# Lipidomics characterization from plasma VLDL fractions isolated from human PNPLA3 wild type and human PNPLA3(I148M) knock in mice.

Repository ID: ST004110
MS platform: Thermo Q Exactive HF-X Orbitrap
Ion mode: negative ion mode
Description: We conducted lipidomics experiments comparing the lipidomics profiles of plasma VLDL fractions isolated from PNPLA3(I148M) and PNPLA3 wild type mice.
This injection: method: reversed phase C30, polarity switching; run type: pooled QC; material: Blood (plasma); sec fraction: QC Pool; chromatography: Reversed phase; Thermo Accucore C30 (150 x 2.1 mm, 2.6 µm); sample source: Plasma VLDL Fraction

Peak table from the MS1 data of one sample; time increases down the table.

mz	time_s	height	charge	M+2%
249.964	693	1.3e5	-	-
250.981	693	9.5e4	-	-
500.907	693	8.4e4	-	-
249.010	694	1.9e5	-	-
1965.929	694	1.3e5	-	-
552.943	694	1.0e5	-	-
372.127	694	9.6e4	-	-
920.952	694	9.2e4	-	-
212.965	695	1.1e5	-	-
253.145	695	8.8e4	-	-
1733.943	696	1.8e5	-	-
224.882	696	1.7e5	-	-
1533.956	696	1.4e5	-	-
514.894	696	1.3e5	-	-
236.930	696	1.1e5	-	-
259.936	696	1.0e5	-	-
299.098	697	1.2e5	-	-
743.595	697	9.6e4	-	-
248.775	697	9.4e4	-	-
249.118	699	1.2e5	-	-
411.385	699	9.1e4	-	-
249.964	699	1.6e5	-	-
316.948	702	2.4e5	-	-
812.546	704	1.4e5	-	-
369.103	704	8.9e4	-	-
550.945	705	1.2e5	-	-
267.068	705	1.1e5	-	-
249.116	706	1.2e5	-	-
311.169	706	1.1e5	-	-
876.578	706	9.4e4	-	-
362.876	706	8.7e4	-	-
859.536	707	3.0e5	1	-
411.385	707	9.9e4	-	-
310.931	708	1.9e5	-	-
331.973	708	1.4e5	-	-
249.175	708	8.4e4	-	-
250.981	708	8.4e4	-	-
1366.978	709	1.2e5	-	-
304.914	709	9.4e4	-	-
762.603	710	9.3e4	-	-
1165.989	711	9.6e4	-	-
247.795	712	1.2e5	-	-
353.955	713	9.9e4	-	-
1633.948	714	1.6e5	-	-
640.810	715	1.2e5	-	-
458.895	715	1.0e5	-	-
788.547	716	3.2e5	1	-
378.919	717	1.9e5	-	-
838.948	717	1.5e5	-	-
304.914	717	9.8e4	-	-
357.117	717	9.6e4	-	-
294.954	718	1.0e5	-	-
743.596	719	9.3e4	-	-
812.629	720	1.5e5	-	-
248.827	720	1.3e5	-	-
325.184	720	1.2e5	-	-
756.945	720	9.2e4	-	-
299.919	720	8.7e4	-	-
362.942	720	9.1e4	-	-
721.587	721	2.8e5	-	-
249.964	721	1.7e5	-	-
747.613	722	3.3e5	1	-
843.593	722	1.1e5	-	-
311.048	722	9.3e4	-	-
203.060	724	1.1e5	-	-
720.591	725	3.7e5	-	-
814.563	725	1.6e5	-	-
722.589	725	1.3e5	-	-
248.831	725	1.1e5	-	-
859.536	726	1.8e5	-	-
584.907	727	3.1e5	-	-
687.545	727	2.7e5	-	-
243.061	727	1.4e5	-	-
658.820	727	1.1e5	-	-
248.776	727	8.8e4	-	-
249.964	728	1.6e5	-	-
552.943	728	1.6e5	-	-
582.909	728	1.4e5	-	-
540.924	728	1.2e5	-	-
236.930	728	2.5e5	-	-
207.931	728	2.4e5	-	-
232.932	728	1.9e5	-	-
362.876	728	1.3e5	-	-
250.981	728	1.1e5	-	-
679.565	728	1.1e5	-	-
634.881	728	1.1e5	-	-
883.540	728	9.9e4	-	-
200.919	728	9.2e4	-	-
815.558	729	2.8e5	1	-
574.885	729	2.5e5	-	-
212.647	729	2.1e5	-	-
987.541	729	2.0e5	-	-
624.860	729	1.9e5	-	-
840.534	729	1.7e5	1	-
212.891	729	1.5e5	-	-
550.946	729	1.3e5	-	-
638.814	729	1.1e5	-	-
610.843	729	1.0e5	-	-
562.875	730	3.1e5	-	-
212.640	730	3.0e5	-	-
